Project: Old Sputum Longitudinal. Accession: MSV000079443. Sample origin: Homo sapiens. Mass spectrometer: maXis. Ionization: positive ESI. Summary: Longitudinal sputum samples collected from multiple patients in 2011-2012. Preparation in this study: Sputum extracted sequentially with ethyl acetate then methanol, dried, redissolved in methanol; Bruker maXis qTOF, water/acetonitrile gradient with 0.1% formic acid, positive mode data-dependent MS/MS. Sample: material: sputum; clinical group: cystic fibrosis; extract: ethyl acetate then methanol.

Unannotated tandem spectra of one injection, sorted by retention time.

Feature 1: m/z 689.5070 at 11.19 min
169.054 12
184.073 19
223.062 13
242.076 13
266.927 11
303.314 12
306.103 12
307.197 12
313.263 14
341.217 12
355.063 12
375.249 12
383.312 11
577.372 15
627.240 11
649.832 14
686.621 14
689.498 100

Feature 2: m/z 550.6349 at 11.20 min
118.916 18
133.078 14
140.060 14
164.086 19
175.009 15
201.183 16
205.156 16
284.298 15
285.000 15
297.103 14
313.179 100
315.174 14
355.066 21
359.901 17
408.320 18
421.266 15
439.390 18
548.851 15

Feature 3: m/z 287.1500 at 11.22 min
115.956 70
174.045 54
175.054 72
175.924 90
188.067 67
200.103 66
205.056 82
210.883 91
229.171 97
231.087 85
247.138 67
258.127 58
259.131 60
273.148 78
273.171 85
278.787 84
285.137 91
287.150 100

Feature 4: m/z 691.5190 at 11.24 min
115.105 12
117.083 11
172.103 12
173.099 14
193.121 11
209.108 14
210.125 15
215.138 12
283.266 12
301.074 11
357.102 13
394.221 12
428.278 11
482.286 11
520.189 14
577.357 17
689.493 74
691.513 100

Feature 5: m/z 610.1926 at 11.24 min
186.124 11
221.081 32
239.091 15
241.086 11
263.128 12
268.296 17
281.050 22
285.005 21
286.012 11
299.058 17
344.976 25
355.068 100
356.071 30
357.063 30
358.068 11
415.035 13
418.977 19
420.997 13

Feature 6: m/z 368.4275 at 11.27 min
184.881 22
189.065 22
232.979 17
262.180 19
267.161 26
268.170 16
282.273 21
283.029 19
283.213 20
285.309 22
291.265 23
321.732 14
324.160 27
324.323 19
325.322 21
359.105 10
366.228 19
368.422 100

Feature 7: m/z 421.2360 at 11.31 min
146.977 35
149.017 100
159.021 20
208.093 23
241.173 30
242.246 11
242.277 5
256.274 32
263.150 23
263.841 32
267.164 33
321.144 47
350.189 21
351.212 16
360.176 21
405.094 23
406.228 23
419.283 36

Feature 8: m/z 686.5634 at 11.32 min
132.998 24
133.083 24
146.081 26
172.102 24
180.099 25
239.056 56
240.049 33
241.068 100
242.070 34
257.059 28
277.221 24
280.283 26
297.128 42
356.222 27
367.947 25
432.268 26
577.412 26
636.682 25

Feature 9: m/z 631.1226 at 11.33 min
136.077 44
140.032 36
195.120 32
198.982 40
200.132 36
207.141 34
245.190 43
255.130 34
268.294 80
286.310 50
287.001 44
368.374 36
560.507 81
561.514 36
572.455 34
629.334 36
629.513 59
631.120 100

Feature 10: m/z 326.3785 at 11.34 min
116.902 41
138.014 22
186.218 40
213.102 50
238.876 37
239.107 29
246.057 31
252.139 24
280.153 31
283.045 30
298.145 51
309.135 33
314.179 32
324.138 39
324.270 46
326.377 100

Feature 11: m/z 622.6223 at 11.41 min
133.078 24
188.103 33
193.127 32
194.981 35
200.123 26
205.130 24
207.147 26
214.001 28
217.071 25
240.219 36
274.089 27
311.291 100
338.339 24
339.342 25
359.022 22
537.976 30
618.412 27
620.392 25

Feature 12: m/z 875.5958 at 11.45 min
137.125 25
230.148 27
297.092 28
302.173 33
323.106 64
324.105 23
361.226 25
374.154 100
448.235 74
448.365 34
449.234 24
451.835 24
691.508 23
831.295 35
832.293 25
836.201 26
872.629 38
875.584 83

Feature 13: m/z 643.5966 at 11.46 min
86.109 45
104.856 40
121.008 70
125.124 33
129.090 36
136.998 35
138.000 32
177.105 54
267.828 41
312.334 44
389.271 36
391.305 50
392.309 34
407.294 36
545.370 35
641.538 36
641.630 100
643.603 55

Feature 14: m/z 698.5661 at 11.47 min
63.978 15
92.951 16
113.927 12
141.082 13
157.095 12
163.067 15
174.063 14
181.044 23
191.070 16
193.088 13
207.070 14
221.928 15
235.054 18
253.066 100
287.177 16
309.133 30
328.220 12
459.292 12

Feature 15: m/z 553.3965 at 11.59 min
134.088 24
181.049 19
221.082 21
225.076 21
263.196 21
268.261 23
269.086 22
287.223 27
312.167 21
313.177 100
387.323 25
534.484 21
545.715 19
550.628 78
550.674 21
551.348 33
551.626 56
553.392 39

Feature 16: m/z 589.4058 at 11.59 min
121.955 15
159.131 17
171.136 12
172.092 16
173.130 17
177.103 12
204.180 15
275.178 17
289.092 14
327.356 19
331.161 13
386.267 12
533.335 14
543.612 12
586.537 15
587.343 13
587.385 14
589.401 100

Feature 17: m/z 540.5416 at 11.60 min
86.909 41
119.949 46
123.118 50
239.086 49
252.959 44
254.293 47
256.263 96
266.282 69
270.269 38
284.291 59
311.292 42
488.765 44
504.515 50
522.528 52
523.522 88
537.389 55
538.403 54
540.546 100

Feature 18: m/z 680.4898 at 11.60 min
179.110 26
180.966 24
184.065 34
205.136 24
209.080 36
253.066 60
261.163 23
315.302 25
329.340 25
437.342 23
495.263 82
505.300 28
551.335 100
607.390 79
608.397 79
609.387 27
663.447 65
664.454 48

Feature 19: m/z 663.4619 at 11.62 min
117.088 20
118.089 20
162.119 18
191.122 19
194.118 18
215.138 22
261.166 27
264.178 18
427.040 18
495.265 65
496.272 24
496.281 18
497.269 18
551.329 100
552.327 55
553.331 24
607.384 71
608.400 34

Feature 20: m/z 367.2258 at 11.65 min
107.078 37
109.095 48
124.080 53
128.138 50
146.095 53
166.080 47
179.083 36
251.089 46
267.171 39
269.161 43
284.288 56
296.174 56
306.688 36
307.096 45
325.332 100
352.167 44
352.395 48
365.219 43

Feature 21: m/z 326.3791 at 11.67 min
50.045 23
105.064 18
137.123 14
151.963 21
153.091 18
191.073 14
206.870 14
209.185 15
222.863 14
224.133 15
224.276 15
246.895 15
262.067 16
268.258 16
283.115 19
307.159 15
307.183 15
326.377 100

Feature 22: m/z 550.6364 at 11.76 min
91.062 22
104.897 24
137.055 19
139.031 24
150.085 24
181.080 19
221.967 25
250.251 20
268.290 18
269.243 19
270.243 19
283.909 17
299.057 20
313.178 100
314.184 21
440.259 20
443.236 18
532.420 16

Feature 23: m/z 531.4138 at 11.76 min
104.992 100
121.060 38
143.009 90
144.013 44
197.010 47
211.019 59
213.184 39
219.180 32
253.227 33
289.241 30
291.162 39
345.220 34
351.070 30
469.806 33
481.831 40
511.459 33
529.418 30
529.454 33

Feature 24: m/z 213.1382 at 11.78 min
121.074 29
144.077 34
144.876 31
154.067 33
155.059 29
157.072 29
168.076 27
169.074 32
171.087 64
183.085 100
184.098 74
185.113 32
186.089 32
186.108 36
196.094 56
197.104 49
198.113 28
199.124 40

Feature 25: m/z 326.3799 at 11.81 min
111.137 37
152.140 45
155.898 43
174.008 37
186.216 100
204.021 39
204.994 51
270.158 58
280.137 31
280.164 52
283.125 34
284.157 45
284.295 39
313.179 34
324.206 49
324.350 45

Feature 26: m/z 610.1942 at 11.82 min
54.016 11
59.049 10
147.059 9
149.043 17
155.007 10
221.082 13
239.091 17
266.999 16
281.170 9
282.055 11
299.057 39
305.133 9
355.068 100
356.068 26
357.074 9
415.038 13
418.051 9
418.991 14

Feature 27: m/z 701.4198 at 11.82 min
101.055 28
145.116 23
157.097 22
177.153 23
186.132 29
202.135 23
207.067 23
235.054 23
253.067 85
254.081 55
351.320 23
535.307 23
614.524 30
685.432 100
686.443 47
687.450 37
690.477 24
698.710 23

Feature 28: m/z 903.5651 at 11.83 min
104.091 4
117.090 4
169.085 4
190.119 4
195.089 4
217.745 4
237.133 4
239.085 4
239.151 8
241.101 100
241.167 10
242.105 22
242.279 5
323.287 4
369.115 4
402.168 4
429.090 11
465.006 4

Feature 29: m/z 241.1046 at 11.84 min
103.917 39
116.055 42
143.965 53
159.073 55
164.149 36
170.046 44
173.101 59
196.103 36
198.121 41
199.121 100
209.109 43
210.123 69
211.120 41
224.128 41
225.130 49
227.094 39
238.148 54
239.184 58

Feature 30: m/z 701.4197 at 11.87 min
109.093 20
125.088 19
153.093 20
184.067 20
191.127 20
214.977 20
235.051 19
241.219 21
253.068 100
327.142 23
337.179 24
339.284 25
341.290 19
374.104 20
662.449 20
685.431 90
686.434 59
692.853 21

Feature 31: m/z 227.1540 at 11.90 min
82.025 38
102.887 42
103.048 45
117.926 50
147.107 38
156.063 74
158.090 57
183.088 75
185.105 100
196.097 45
197.104 59
201.172 45
207.032 43
210.111 91
211.125 75
212.127 88
213.128 78
223.121 46

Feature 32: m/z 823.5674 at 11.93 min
101.051 22
159.109 27
160.109 25
160.129 24
161.101 100
162.108 23
162.129 31
165.140 24
197.185 27
214.146 22
215.082 26
325.092 32
343.172 22
355.063 22
534.888 22
685.430 22
700.621 23
821.675 24

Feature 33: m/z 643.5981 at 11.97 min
113.067 40
121.006 60
137.005 68
139.000 38
152.992 77
209.764 36
209.790 34
226.957 38
284.268 34
305.241 38
375.299 44
391.305 100
394.304 36
600.866 44
627.360 35
640.615 51
641.410 43
641.617 45

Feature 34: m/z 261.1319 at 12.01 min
86.866 30
90.954 29
118.905 43
138.094 34
146.061 28
147.059 30
150.117 34
161.085 31
169.070 37
175.056 100
178.155 28
230.888 32
245.114 47
246.110 32
247.129 36
248.128 46
259.144 33
261.130 55

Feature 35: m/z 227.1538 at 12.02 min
97.968 32
102.069 32
114.088 30
116.984 37
121.073 34
170.081 31
171.081 30
183.087 55
184.093 58
185.105 82
196.104 30
197.102 90
198.110 31
200.135 38
210.114 100
211.119 31
212.130 43
225.138 55

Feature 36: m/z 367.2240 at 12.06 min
161.123 62
169.089 57
179.172 60
195.104 51
228.158 57
255.065 71
255.313 87
267.165 70
268.167 79
284.309 65
324.324 100
325.261 62
335.203 73
338.120 52
342.175 52
347.161 68
351.180 81
367.219 62

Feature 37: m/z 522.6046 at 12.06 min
97.098 83
122.101 100
173.081 65
283.260 71
300.336 75
301.078 67
307.987 44
328.030 82
354.247 69
387.704 65
415.051 38
435.207 57
461.556 40
486.478 54
496.844 44
516.765 39
520.295 47
520.458 46

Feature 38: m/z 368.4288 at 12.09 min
121.089 71
159.114 71
170.171 74
170.972 77
174.880 100
197.076 82
268.159 65
297.148 88
299.064 85
321.030 73
323.952 68
324.331 92
325.325 71
328.123 50
350.195 77
358.984 21
366.792 27

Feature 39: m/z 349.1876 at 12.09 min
171.144 33
201.147 25
226.005 26
232.166 33
239.070 27
251.076 18
303.187 52
305.161 20
349.184 100

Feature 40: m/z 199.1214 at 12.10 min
115.047 25
129.027 32
129.067 27
130.062 27
131.048 27
144.073 27
157.079 25
166.057 27
169.071 100
170.094 45
179.052 31
181.078 46
182.094 32
183.088 61
184.096 54
185.114 83
186.119 43
197.094 47

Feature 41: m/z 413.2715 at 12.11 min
109.097 79
118.968 91
132.002 72
153.049 76
169.026 66
172.113 91
194.115 71
209.085 91
225.150 97
235.201 88
237.102 71
245.188 78
248.984 100
255.001 71
325.318 83
327.399 69
328.317 84
369.245 90

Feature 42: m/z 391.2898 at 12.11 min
86.888 52
114.082 43
118.962 46
135.074 38
149.016 45
150.019 40
223.056 39
225.033 47
240.234 45
281.177 50
290.240 59
335.177 59
344.969 41
365.102 40
389.180 41
389.196 40
389.246 100
389.365 41

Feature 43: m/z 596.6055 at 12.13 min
164.101 61
178.988 61
188.029 45
213.100 59
284.167 48
284.255 56
311.293 70
312.291 46
312.323 100
313.332 93
338.339 53
339.324 55
340.351 93
357.339 71
385.262 58
387.652 52
499.401 63
594.375 57

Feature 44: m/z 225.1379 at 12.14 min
59.921 32
71.886 32
115.958 37
121.080 31
142.071 32
164.147 35
183.086 51
184.090 50
185.108 32
193.061 30
195.084 31
197.102 77
198.127 39
208.108 88
209.115 52
210.111 100
212.122 33
225.136 47

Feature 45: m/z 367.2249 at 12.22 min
121.955 28
175.022 30
189.119 31
197.198 42
206.146 32
237.289 50
239.141 34
267.174 40
277.174 37
296.123 31
309.107 39
324.325 100
324.715 34
325.317 44
325.350 27
338.163 26
350.251 48
352.183 25

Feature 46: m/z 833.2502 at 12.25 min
159.131 19
208.868 19
221.076 39
239.089 22
267.005 24
281.045 20
297.103 30
299.055 59
313.692 18
355.067 100
356.070 38
357.064 23
361.269 38
415.028 19
432.077 25
503.100 29
579.114 22
830.508 20

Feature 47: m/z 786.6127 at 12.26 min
115.068 10
122.090 39
159.134 11
162.104 9
168.127 9
174.147 10
175.135 10
184.069 100
185.073 22
263.104 9
312.028 10
340.292 10
446.349 12
549.363 9
595.386 10
747.488 10
784.699 9
786.609 11

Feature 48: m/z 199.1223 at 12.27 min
96.927 23
130.055 22
135.970 22
137.923 24
142.069 26
159.086 25
168.075 27
170.087 100
171.049 24
171.081 22
171.109 25
181.074 23
182.085 34
183.088 46
184.096 56
185.111 29
197.108 38
199.120 21

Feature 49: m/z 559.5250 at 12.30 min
97.094 38
111.110 33
165.092 32
177.108 34
215.117 27
263.137 37
269.246 40
308.052 27
369.203 46
391.279 28
392.429 36
418.372 49
421.339 38
422.238 27
501.394 34
506.396 40
556.310 39
559.517 100

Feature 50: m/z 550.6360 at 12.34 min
133.083 44
145.116 37
158.956 34
195.123 29
234.152 31
263.193 66
313.174 100
314.176 30
385.254 26
405.231 38
407.227 27
453.198 32
456.847 37
466.126 28
467.798 33
481.255 30
483.339 28
533.490 27

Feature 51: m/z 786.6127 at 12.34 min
106.066 10
115.104 19
116.112 11
122.089 21
123.089 11
133.081 13
184.069 100
185.071 17
189.859 13
192.124 13
295.196 14
319.125 14
339.286 12
416.193 10
589.561 10
611.657 12
642.261 11
648.556 12

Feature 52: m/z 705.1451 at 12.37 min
115.102 66
123.074 80
151.079 93
161.100 73
179.107 87
186.105 100
200.112 77
210.110 87
215.143 94
269.246 73
283.269 66
289.867 73
308.684 69
339.287 66
355.052 82
357.056 92
364.277 69
703.335 73

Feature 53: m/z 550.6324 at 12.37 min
145.953 14
150.129 19
226.944 13
255.016 13
263.182 11
265.155 16
267.151 12
270.315 13
284.285 16
295.199 20
313.178 45
458.742 12
481.246 13
488.932 16
529.344 15
547.477 12
549.089 14
550.626 100

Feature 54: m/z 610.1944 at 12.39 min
118.091 24
147.061 23
163.121 30
239.079 25
240.087 29
241.086 23
266.996 48
283.259 28
300.059 24
311.286 40
341.059 29
355.064 100
357.061 40
402.983 26
415.032 28
418.034 28
475.771 25
606.720 24

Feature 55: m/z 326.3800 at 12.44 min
63.975 16
81.028 23
111.110 15
147.092 20
185.005 23
186.219 15
210.124 21
225.105 17
229.153 20
241.099 22
256.130 19
262.895 17
272.135 18
285.282 16
310.267 19
324.143 20
324.197 18
326.378 100

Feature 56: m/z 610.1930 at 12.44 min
158.956 25
173.070 25
201.011 26
205.105 26
211.803 27
221.081 30
239.092 35
281.043 36
299.062 63
300.056 24
311.266 27
355.066 100
356.069 42
360.025 24
395.205 24
416.035 33
459.300 31
592.027 29

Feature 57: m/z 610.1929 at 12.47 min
145.113 27
149.037 42
156.983 25
239.086 37
251.250 24
257.204 30
259.160 34
299.078 24
311.298 25
328.967 25
329.169 26
336.205 31
340.112 27
355.071 100
357.064 88
358.054 26
373.075 27
607.528 35

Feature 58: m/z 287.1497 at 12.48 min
119.050 74
133.897 65
163.053 77
167.125 73
175.062 68
187.101 89
202.081 55
210.875 72
212.131 73
225.236 65
244.111 77
244.176 96
259.115 73
268.056 100
274.129 69
285.137 59
285.322 58
285.346 66

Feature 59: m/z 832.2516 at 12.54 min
130.155 16
221.078 28
239.089 20
267.085 15
281.045 41
299.056 24
303.069 14
312.992 14
355.066 100
356.065 30
357.053 23
359.059 15
361.266 21
416.032 20
429.096 26
490.049 15
504.104 20
828.585 28

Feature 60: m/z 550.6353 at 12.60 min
107.045 79
125.097 70
135.013 54
149.055 74
223.060 61
224.965 60
262.064 52
264.271 49
266.284 54
299.054 51
311.171 57
313.177 99
314.184 100
360.029 55
383.752 52
415.702 63
480.989 49
533.256 49
